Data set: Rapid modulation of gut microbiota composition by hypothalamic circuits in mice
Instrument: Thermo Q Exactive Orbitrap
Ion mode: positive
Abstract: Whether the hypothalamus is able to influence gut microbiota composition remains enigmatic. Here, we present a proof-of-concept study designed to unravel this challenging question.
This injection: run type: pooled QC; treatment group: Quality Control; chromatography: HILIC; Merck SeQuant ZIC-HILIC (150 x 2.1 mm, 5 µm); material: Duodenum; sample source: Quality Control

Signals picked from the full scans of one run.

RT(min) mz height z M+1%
14.75 184.009 1.6e5 - -
14.75 283.998 7.4e4 - -
14.75 352.197 5.6e4 - -
14.75 164.107 4.6e4 - -
14.80 269.160 1.3e6 - -
14.80 428.286 6.8e5 - -
14.80 177.102 5.3e5 - -
14.80 114.072 2.9e5 - -
14.80 385.256 1.7e5 - -
14.80 383.203 1.5e5 - -
14.80 161.107 1.4e5 - -
14.80 458.297 1.0e5 - -
14.80 454.302 7.1e4 - -
14.80 83.067 6.8e4 - -
14.80 227.655 6.1e4 - -
14.80 212.103 4.3e4 - -
14.80 89.079 3.4e4 - -
14.86 104.071 1.5e6 - -
14.86 154.134 1.8e5 - -
14.86 438.211 1.2e5 - -
14.86 121.084 1.1e5 - -
14.86 231.170 8.2e4 - -
14.86 146.165 7.6e4 - -
14.86 453.245 6.7e4 - -
14.86 460.233 5.8e4 - -
14.86 185.092 5.6e4 - -
14.86 228.134 5.0e4 - -
14.86 252.144 3.9e4 - -
14.91 322.187 1.5e6 1 16
14.91 62.060 1.1e6 - -
14.91 356.192 4.3e5 - -
14.91 101.071 7.2e4 - -
14.91 423.234 5.2e4 - -
14.91 85.076 5.0e4 - -
14.91 257.160 4.6e4 - -
14.96 123.055 1.0e6 - -
14.96 374.239 6.8e5 - -
14.96 395.229 4.1e5 - -
14.96 365.218 3.9e5 - -
14.96 359.240 2.9e5 - -
14.96 634.322 2.2e5 1 37
14.96 300.682 1.8e5 - -
14.96 225.123 1.1e5 - -
14.96 308.091 5.3e4 - -
14.96 114.079 4.6e4 - -
15.02 457.240 1.7e5 - -
15.07 262.050 6.8e5 - -
15.07 157.061 4.9e5 - -
15.07 345.224 1.4e5 - -
15.07 137.983 1.3e5 - -
15.07 171.076 1.3e5 - -
15.07 412.112 1.2e5 - -
15.07 118.082 9.5e4 - -
15.07 257.932 7.0e4 - -
15.07 199.180 5.0e4 - -
15.07 114.049 4.3e4 - -
15.07 95.056 3.3e4 - -
15.12 132.077 1.8e6 1 4
15.12 123.055 1.2e6 - -
15.12 115.063 1.1e6 1 9
15.12 144.982 1.0e6 - -
15.12 384.772 6.3e5 2 48
15.12 160.097 3.8e5 - -
15.12 197.103 3.5e5 - -
15.12 60.081 3.4e5 - -
15.12 169.061 3.0e5 - -
15.12 304.022 2.6e5 - -
15.12 322.212 2.1e5 - -
15.12 142.938 1.5e5 - -
15.12 357.249 1.4e5 - -
15.12 205.154 8.6e4 - -
15.12 183.965 8.2e4 - -
15.12 389.236 8.1e4 - -
15.12 194.048 7.7e4 - -
15.12 219.134 7.7e4 - -
15.12 271.074 6.6e4 - -
15.12 402.270 6.3e4 - -
15.12 782.567 6.1e4 - -
15.12 158.912 4.4e4 - -
15.12 759.571 4.3e4 - -
15.12 282.119 3.8e4 - -
15.18 294.181 1.2e6 1 14
15.18 317.218 4.2e5 - -
15.18 83.058 4.2e5 - -
15.18 227.114 3.6e5 - -
15.18 345.249 2.9e5 - -
15.18 361.244 2.7e5 - -
15.18 114.033 2.6e5 - -
15.18 389.250 2.5e5 - -
15.18 472.287 5.6e4 - -
15.18 214.253 3.7e4 - -
15.23 361.198 3.9e5 - -
15.23 132.097 2.3e5 - -
15.23 90.032 1.2e5 - -
15.23 166.093 6.2e4 - -
15.23 229.129 4.2e4 - -
15.28 132.096 1.5e5 - -
15.28 103.054 7.9e4 - -
15.34 240.170 1.4e6 1 14
15.34 146.081 1.4e6 - -
15.34 156.072 1.2e6 - -
15.34 94.062 1.1e6 - -
15.34 176.113 1.1e6 - -
15.34 117.074 7.8e5 1 10
15.34 121.065 5.5e5 - -
15.34 114.070 5.5e5 - -
15.34 326.182 5.3e5 - -
15.34 79.043 4.3e5 - -
15.34 133.032 3.7e5 - -
15.34 138.116 3.4e5 - -
15.34 152.054 3.2e5 - -
15.34 91.052 3.2e5 - -
15.34 188.139 2.7e5 - -
15.34 164.092 2.4e5 - -
15.34 133.099 2.3e5 - -
15.34 180.087 2.2e5 - -
15.34 121.084 2.1e5 - -
15.34 87.044 1.9e5 - -
15.34 92.110 1.5e5 - -
15.34 129.105 1.4e5 - -
15.34 397.219 1.3e5 - -
15.34 116.067 1.2e5 - -
15.34 114.074 1.2e5 - -
15.34 432.281 1.0e5 - -
15.34 115.072 1.0e5 - -
15.34 136.043 8.0e4 - -
15.34 228.196 7.6e4 - -
15.34 155.069 7.3e4 - -
15.34 373.314 7.0e4 - -
15.34 115.050 6.6e4 - -
15.34 77.036 6.6e4 - -
15.34 181.097 5.5e4 - -
15.34 182.030 5.3e4 - -
15.34 126.128 3.7e4 - -
15.39 319.140 1.6e6 1 16
15.39 79.990 6.9e5 - -
15.39 331.234 6.2e5 1 15
15.39 359.240 2.3e5 - -
15.39 83.081 1.7e5 - -
15.39 184.108 1.3e5 - -
15.39 192.102 8.9e4 - -
15.39 114.085 4.7e4 - -
15.39 294.227 4.0e4 - -
15.45 416.261 2.5e5 - -
15.45 189.135 2.3e5 - -
15.45 375.235 2.1e5 - -
15.45 176.107 5.3e4 - -
15.45 409.314 4.0e4 - -
15.45 406.295 3.7e4 - -
15.50 114.034 2.3e5 - -
15.50 83.040 1.5e5 - -
15.50 505.280 1.4e5 - -
15.50 323.182 8.4e4 - -
15.50 114.052 4.5e4 - -
15.50 213.123 4.1e4 - -
15.50 138.043 4.0e4 - -
15.50 109.072 3.3e4 - -
15.55 317.218 8.4e5 1 17
15.55 347.228 3.9e5 - -
15.55 361.244 3.8e5 - -
15.55 356.192 2.0e5 - -
15.55 389.250 1.7e5 - -
15.55 312.166 8.8e4 - -
15.55 282.178 8.5e4 - -
15.55 167.118 4.7e4 - -
15.55 137.107 4.3e4 - -
15.55 142.948 4.2e4 - -
15.55 204.134 3.7e4 - -
15.61 67.042 4.1e5 - -
15.61 190.097 3.0e5 - -
15.61 114.099 2.3e5 - -
15.61 478.743 1.7e5 2 44
15.61 195.088 5.9e4 - -
15.61 123.941 4.6e4 - -
15.61 195.113 3.6e4 - -
15.66 227.125 1.5e6 1 8
15.66 79.029 5.3e5 - -
15.66 384.772 2.1e5 - -
15.66 442.277 1.3e5 - -
15.66 444.281 7.1e4 - -
15.66 209.946 6.6e4 - -
15.66 377.299 6.6e4 - -
15.66 380.327 6.2e4 - -
15.66 214.118 5.0e4 - -
15.66 176.128 4.5e4 - -
15.66 154.990 4.3e4 - -
15.66 95.064 4.2e4 - -
15.66 308.091 3.5e4 - -
15.71 151.035 6.2e5 1 13
15.71 383.203 4.4e5 - -
15.71 165.051 1.8e5 - -
15.71 110.060 1.3e5 - -
15.71 223.988 1.0e5 - -
15.71 123.100 7.6e4 - -
15.71 148.993 6.8e4 - -
15.71 531.313 6.5e4 - -
15.71 139.988 5.8e4 - -
15.71 170.081 5.4e4 - -
15.71 199.975 4.7e4 - -
15.71 458.271 4.5e4 - -
15.71 145.097 4.1e4 - -
15.71 80.948 4.0e4 - -
15.71 300.289 3.9e4 - -
15.71 291.032 3.8e4 - -
15.71 160.108 3.4e4 - -
15.77 83.058 4.3e5 - -
15.77 374.239 2.2e5 - -
15.77 345.224 1.8e5 - -
15.77 132.107 1.3e5 - -
15.77 381.213 1.3e5 - -
15.77 783.436 1.1e5 - -
15.77 154.072 9.5e4 - -
15.77 440.225 9.0e4 - -
15.77 143.118 8.8e4 - -
15.77 192.062 8.1e4 - -
15.77 515.318 6.2e4 - -
15.77 118.091 5.9e4 - -
15.77 324.228 5.9e4 - -
15.77 219.134 5.3e4 - -
15.77 170.117 4.1e4 - -
15.77 122.068 3.9e4 - -
15.77 168.113 3.5e4 - -
15.77 189.102 3.5e4 - -
15.77 294.227 3.3e4 - -
15.82 255.145 1.5e6 1 13
15.82 170.092 6.4e5 - -
15.82 464.254 1.8e5 - -
15.87 347.229 6.5e5 - -
15.87 114.063 6.4e5 - -
15.87 388.255 4.1e5 - -
15.87 376.295 2.5e5 - -
15.87 342.177 2.5e5 - -
15.87 414.271 2.0e5 - -
15.87 492.743 1.3e5 - -
15.87 110.059 1.1e5 - -
15.87 371.240 9.9e4 - -
15.87 153.033 9.7e4 - -
15.87 166.080 9.5e4 - -
15.87 228.134 4.8e4 - -
15.93 271.152 8.6e5 2 26
15.93 72.081 6.9e5 - -
15.93 132.098 1.4e5 - -
15.98 541.298 4.3e5 1 22
15.98 418.265 4.0e5 - -
15.98 435.235 1.2e5 - -
16.03 492.242 1.6e5 - -
16.03 114.073 1.6e5 - -
16.03 331.208 1.2e5 - -
16.03 127.033 1.2e5 - -
16.03 115.073 7.0e4 - -
16.03 141.048 5.6e4 - -
16.09 375.234 2.8e5 - -
16.09 294.217 2.6e5 - -
16.09 324.166 1.9e5 - -
16.09 156.024 1.7e5 - -
16.09 142.123 1.2e5 - -
16.09 150.077 7.8e4 - -
16.09 156.065 7.7e4 - -
16.09 174.124 6.7e4 - -
16.09 114.076 6.4e4 - -
16.09 404.250 4.4e4 - -
16.09 256.175 3.7e4 - -
16.09 95.024 3.5e4 - -
16.09 172.133 3.4e4 - -
16.14 118.079 1.8e6 1 2
16.14 164.085 1.1e6 - -
16.14 157.074 1.0e6 - -
16.14 311.146 6.6e5 - -
16.14 187.070 5.0e5 - -
16.14 164.091 3.5e5 - -
16.14 269.135 3.0e5 - -
16.14 333.127 2.2e5 - -
16.14 93.045 2.2e5 - -
16.14 205.119 1.7e5 - -
16.14 83.081 1.7e5 - -
16.14 82.052 1.6e5 - -
16.14 194.032 1.4e5 - -
16.14 139.050 1.2e5 - -
16.14 339.142 1.1e5 - -
16.14 256.001 1.1e5 - -
16.14 224.051 7.5e4 - -
16.14 138.066 6.9e4 - -
16.14 152.107 6.9e4 - -
16.14 167.092 6.1e4 - -
16.14 175.118 6.1e4 - -
16.14 181.072 5.7e4 - -
16.14 388.305 5.6e4 - -
16.14 127.061 5.2e4 - -
16.14 176.107 3.8e4 - -
16.14 190.144 3.5e4 - -
16.14 150.091 3.3e4 - -
16.20 72.081 6.6e5 - -
16.20 306.159 4.5e5 - -
16.20 317.218 2.7e5 - -
16.20 142.061 8.3e4 - -
16.20 497.282 5.3e4 - -
16.20 97.063 4.4e4 - -
16.25 114.062 5.1e5 - -
16.25 274.212 3.4e5 - -
16.25 200.041 2.9e5 - -
16.25 409.244 2.8e5 - -
16.25 114.034 2.0e5 - -
16.25 208.181 1.4e5 - -
16.25 446.272 1.2e5 - -
16.25 209.052 8.4e4 - -
16.25 249.145 7.8e4 - -
16.25 114.074 7.3e4 - -
16.25 599.855 7.1e4 - -
16.25 166.097 6.2e4 - -
16.25 100.039 4.7e4 - -
16.25 154.061 4.2e4 - -
16.25 186.087 3.8e4 - -
16.30 349.190 1.5e5 - -
16.30 90.977 9.1e4 - -
16.30 436.763 8.5e4 - -
16.30 343.233 8.0e4 - -
16.30 471.292 6.6e4 - -
16.30 439.229 4.6e4 - -
16.36 124.087 3.7e5 - -
16.36 253.129 2.9e5 - -
16.36 457.276 7.2e4 - -
16.36 402.245 3.9e4 - -
16.36 148.087 3.5e4 - -
16.36 300.289 3.5e4 - -
16.36 204.123 3.4e4 - -
16.41 161.128 5.3e5 - -
16.41 347.228 3.3e5 1 17
16.41 208.119 4.1e4 - -
16.46 175.144 1.5e6 1 8
16.46 303.202 1.7e5 - -
16.46 212.139 6.2e4 - -
16.46 399.198 4.6e4 - -
16.52 349.230 8.0e5 - -
16.52 176.116 7.2e5 - -
16.52 489.114 6.4e5 1 17
16.52 130.097 3.4e5 - -
16.52 158.092 2.2e5 - -
16.52 288.178 1.5e5 - -
16.52 184.124 1.2e5 - -
16.52 184.144 1.0e5 - -
16.52 663.225 7.3e4 - -
16.57 79.990 8.3e5 - -
16.57 197.101 8.2e5 - -
16.57 375.235 4.5e5 - -
16.57 278.153 2.0e5 - -
16.57 371.212 1.6e5 - -
16.57 191.116 1.5e5 - -
16.57 114.091 1.5e5 - -
16.57 152.022 1.3e5 - -
16.57 275.044 1.0e5 - -
16.57 219.083 8.1e4 - -
16.57 213.075 7.8e4 - -
16.57 174.128 4.6e4 - -
16.57 376.341 3.3e4 - -
16.62 170.092 1.6e6 - -
16.62 274.187 1.5e6 1 13
16.62 361.198 1.8e5 - -
16.62 110.060 1.2e5 - -
16.62 191.139 9.3e4 - -
16.62 157.108 5.9e4 - -
16.62 85.076 4.0e4 - -
16.68 246.181 8.5e5 - -
16.68 338.182 3.0e5 - -
16.68 241.129 2.0e5 - -
16.68 181.133 1.3e5 - -
16.68 95.057 3.9e4 - -
16.73 257.124 1.3e6 1 11
16.73 317.218 4.2e5 - -
16.73 199.132 1.0e5 - -
16.73 424.740 6.9e4 - -
16.73 123.100 5.2e4 - -
16.73 222.149 5.2e4 - -
16.78 114.063 5.6e5 - -
16.78 179.630 2.5e5 - -
16.78 338.207 1.4e5 - -
16.78 298.151 1.2e5 - -
16.78 249.096 1.1e5 - -
16.78 186.124 1.0e5 - -
16.78 374.240 8.7e4 - -
16.78 285.666 8.5e4 - -
16.78 400.295 7.3e4 - -
16.78 242.150 6.0e4 - -
16.84 570.325 8.2e5 1 30
16.84 83.058 4.2e5 - -
16.84 347.229 2.7e5 - -
16.84 294.217 2.1e5 - -
16.84 333.213 1.7e5 - -
16.84 285.119 8.6e4 - -
16.89 214.647 9.3e5 2 19
16.89 242.642 4.2e5 2 21
16.89 414.246 1.1e5 - -
16.89 373.219 1.1e5 - -
16.89 330.179 8.2e4 - -
16.89 172.121 6.5e4 - -
16.89 428.286 6.4e4 - -
16.89 288.228 5.4e4 - -
16.89 341.218 5.1e4 - -
16.95 272.171 6.2e5 - -
16.95 293.218 4.5e5 - -
16.95 146.165 4.4e5 - -
